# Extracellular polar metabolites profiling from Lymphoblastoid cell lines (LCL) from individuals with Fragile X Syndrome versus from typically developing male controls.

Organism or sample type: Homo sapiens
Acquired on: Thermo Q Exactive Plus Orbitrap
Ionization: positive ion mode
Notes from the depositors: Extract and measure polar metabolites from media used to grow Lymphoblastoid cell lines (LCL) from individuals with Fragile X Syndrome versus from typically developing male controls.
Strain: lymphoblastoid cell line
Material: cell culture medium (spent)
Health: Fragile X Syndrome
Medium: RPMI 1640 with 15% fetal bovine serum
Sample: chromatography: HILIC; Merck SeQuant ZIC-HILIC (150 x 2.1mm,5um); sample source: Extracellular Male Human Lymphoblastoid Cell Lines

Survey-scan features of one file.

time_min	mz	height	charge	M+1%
14.63	186.185	2.3e4	-	-
14.66	114.105	2.1e4	-	-
14.68	74.091	3.2e4	-	-
14.68	236.149	2.9e4	-	-
14.68	340.882	2.0e4	-	-
14.68	213.094	1.9e4	-	-
14.70	132.166	2.7e4	-	-
14.70	251.200	2.6e4	-	-
14.70	137.946	2.4e4	-	-
14.70	99.100	2.1e4	-	-
14.73	133.101	2.9e4	-	-
14.73	184.169	2.5e4	-	-
14.75	198.112	2.6e4	-	-
14.75	176.116	2.3e4	-	-
14.78	186.196	3.1e4	-	-
14.78	209.153	3.1e4	-	-
14.78	220.169	2.6e4	-	-
14.80	131.156	3.3e4	-	-
14.83	124.041	1.2e5	-	-
14.83	130.164	4.3e4	-	-
14.83	236.998	3.2e4	-	-
14.83	181.031	2.8e4	-	-
14.83	193.122	2.4e4	-	-
14.83	251.185	2.3e4	-	-
14.83	153.066	2.3e4	-	-
14.83	119.040	2.3e4	-	-
14.83	127.050	2.2e4	-	-
14.85	172.112	3.2e4	-	-
14.85	89.073	3.1e4	-	-
14.85	190.050	3.0e4	-	-
14.85	197.153	3.0e4	-	-
14.85	182.117	2.9e4	-	-
14.85	142.097	2.5e4	-	-
14.85	171.157	2.3e4	-	-
14.87	157.108	6.4e4	-	-
14.87	179.092	2.5e4	-	-
14.87	212.084	2.4e4	-	-
14.87	188.092	2.2e4	-	-
14.90	160.181	3.4e4	-	-
14.90	108.057	3.0e4	-	-
14.90	215.157	2.8e4	-	-
14.90	230.175	2.4e4	-	-
14.92	151.035	3.1e4	-	-
14.92	75.103	3.0e4	-	-
14.92	194.905	2.9e4	-	-
14.92	192.175	2.9e4	-	-
14.92	108.081	2.9e4	-	-
14.95	164.128	3.0e4	-	-
14.95	186.185	2.5e4	-	-
14.97	188.107	3.5e4	-	-
14.97	131.081	2.5e4	-	-
14.97	115.954	2.4e4	-	-
14.97	202.921	2.2e4	-	-
15.00	137.946	2.6e4	-	-
15.00	193.122	2.6e4	-	-
15.00	155.081	2.2e4	-	-
15.02	105.070	2.6e4	-	-
15.02	198.124	2.6e4	-	-
15.02	200.128	2.4e4	-	-
15.02	192.102	2.3e4	-	-
15.07	149.096	2.2e4	-	-
15.07	221.892	2.0e4	-	-
15.09	148.087	2.9e4	-	-
15.09	206.190	2.8e4	-	-
15.09	107.061	2.0e4	-	-
15.12	168.065	3.9e4	-	-
15.12	188.005	2.4e4	-	-
15.12	181.014	2.3e4	-	-
15.12	114.104	2.3e4	-	-
15.12	179.126	2.2e4	-	-
15.14	174.112	3.3e4	-	-
15.14	194.154	2.8e4	-	-
15.14	156.918	2.5e4	-	-
15.14	131.070	2.4e4	-	-
15.14	133.076	2.4e4	-	-
15.17	185.117	2.5e4	-	-
15.17	158.992	2.4e4	-	-
15.17	258.206	2.2e4	-	-
15.19	144.077	3.6e4	-	-
15.19	131.156	2.9e4	-	-
15.19	180.067	2.3e4	-	-
15.22	110.097	2.5e4	-	-
15.22	201.160	2.1e4	-	-
15.22	272.222	2.0e4	-	-
15.24	220.206	2.6e4	-	-
15.24	170.154	2.3e4	-	-
15.24	90.080	2.3e4	-	-
15.27	124.041	1.2e5	-	-
15.27	174.131	3.4e4	-	-
15.27	183.102	3.0e4	-	-
15.27	304.137	2.7e4	-	-
15.27	198.112	2.6e4	-	-
15.27	153.139	2.3e4	-	-
15.29	186.149	3.3e4	-	-
15.29	120.102	3.0e4	-	-
15.29	163.098	2.8e4	-	-
15.29	218.949	2.3e4	-	-
15.29	204.223	2.2e4	-	-
15.29	185.128	2.0e4	-	-
15.31	121.040	2.6e4	-	-
15.31	241.216	2.3e4	-	-
15.34	165.068	4.1e4	-	-
15.34	215.175	3.0e4	-	-
15.34	150.112	2.8e4	-	-
15.34	212.212	2.6e4	-	-
15.34	164.070	2.1e4	-	-
15.36	151.600	3.4e4	-	-
15.36	214.981	3.4e4	-	-
15.36	138.102	3.3e4	-	-
15.39	206.138	3.2e4	-	-
15.41	199.169	2.9e4	-	-
15.44	167.154	3.0e4	-	-
15.44	194.154	2.7e4	-	-
15.46	150.063	2.9e4	-	-
15.46	114.104	2.4e4	-	-
15.46	156.149	2.3e4	-	-
15.46	181.133	2.2e4	-	-
15.48	199.996	3.0e4	-	-
15.48	153.066	2.0e4	-	-
15.51	213.148	3.5e4	-	-
15.51	149.096	2.7e4	-	-
15.51	227.164	2.4e4	-	-
15.53	130.155	3.7e4	-	-
15.53	236.149	2.8e4	-	-
15.53	185.117	2.7e4	-	-
15.53	216.878	2.6e4	-	-
15.53	373.321	2.4e4	-	-
15.56	297.960	3.0e4	-	-
15.56	237.163	2.6e4	-	-
15.56	221.074	2.4e4	-	-
15.56	188.005	2.2e4	-	-
15.56	125.096	2.1e4	-	-
15.56	154.109	2.0e4	-	-
15.58	198.124	3.2e4	-	-
15.58	170.154	2.8e4	-	-
15.58	105.070	2.7e4	-	-
15.58	156.918	2.6e4	-	-
15.58	236.164	2.6e4	-	-
15.58	202.921	2.5e4	-	-
15.58	171.157	2.3e4	-	-
15.58	268.176	2.2e4	-	-
15.61	83.061	4.3e5	-	-
15.61	230.175	2.7e4	-	-
15.61	219.983	2.5e4	-	-
15.61	182.117	2.4e4	-	-
15.63	197.153	3.5e4	-	-
15.63	134.071	2.9e4	-	-
15.63	133.076	2.4e4	-	-
15.66	686.200	3.5e4	-	-
15.66	313.175	2.7e4	-	-
15.66	212.212	2.3e4	-	-
15.66	519.370	2.1e4	-	-
15.68	242.879	2.3e4	-	-
15.70	132.166	2.6e4	-	-
15.70	241.216	2.5e4	-	-
15.73	144.077	3.6e4	-	-
15.73	155.081	3.0e4	-	-
15.73	201.160	2.9e4	-	-
15.73	136.062	2.7e4	-	-
15.73	158.992	2.4e4	-	-
15.75	212.084	2.9e4	-	-
15.75	79.022	2.5e4	-	-
15.75	179.126	2.5e4	-	-
15.78	130.154	4.8e4	-	-
15.78	199.169	2.9e4	-	-
15.80	220.169	3.0e4	-	-
15.80	219.983	2.5e4	-	-
15.80	214.180	2.5e4	-	-
15.83	104.082	5.4e4	-	-
15.83	374.903	4.3e4	-	-
15.83	242.907	3.1e4	-	-
15.83	132.089	2.4e4	-	-
15.85	176.092	2.9e4	-	-
15.87	236.998	2.8e4	-	-
15.90	188.107	3.3e4	-	-
15.90	137.107	2.4e4	-	-
15.90	182.081	2.4e4	-	-
15.90	125.096	2.3e4	-	-
15.90	114.980	1.9e4	-	-
15.92	156.918	3.1e4	-	-
15.92	199.133	2.4e4	-	-
15.92	122.060	2.4e4	-	-
15.92	115.954	2.3e4	-	-
15.92	181.133	2.3e4	-	-
15.92	185.117	2.1e4	-	-
15.95	186.185	2.3e4	-	-
15.97	138.103	2.7e4	-	-
15.97	105.070	2.5e4	-	-
15.97	208.133	1.9e4	-	-
16.00	121.040	2.3e4	-	-
16.02	610.183	2.6e4	-	-
16.02	286.212	2.1e4	-	-
16.05	149.082	2.9e4	-	-
16.05	292.102	2.8e4	-	-
16.05	111.081	2.5e4	-	-
16.07	130.154	4.8e4	-	-
16.07	131.070	3.1e4	-	-
16.07	183.113	2.7e4	-	-
16.07	272.222	1.9e4	-	-
16.09	121.101	2.5e4	-	-
16.09	162.112	2.3e4	-	-
16.12	133.076	2.3e4	-	-
16.17	154.097	2.9e4	-	-
16.17	194.905	2.6e4	-	-
16.19	75.103	2.8e4	-	-
16.19	131.156	2.7e4	-	-
16.19	219.983	2.5e4	-	-
16.19	134.060	2.3e4	-	-
16.19	236.998	2.2e4	-	-
16.22	178.107	2.7e4	-	-
16.22	193.122	2.6e4	-	-
16.22	212.164	2.6e4	-	-
16.22	322.258	2.1e4	-	-
16.22	168.077	2.0e4	-	-
16.27	194.154	2.8e4	-	-
16.27	84.064	2.7e4	-	-
16.27	199.996	2.7e4	-	-
16.27	284.961	2.3e4	-	-
16.29	132.166	2.7e4	-	-
16.31	211.133	2.8e4	-	-
16.31	120.102	2.7e4	-	-
16.36	313.175	2.8e4	-	-
16.36	212.084	2.1e4	-	-
16.39	130.155	3.7e4	-	-
16.39	185.117	3.1e4	-	-
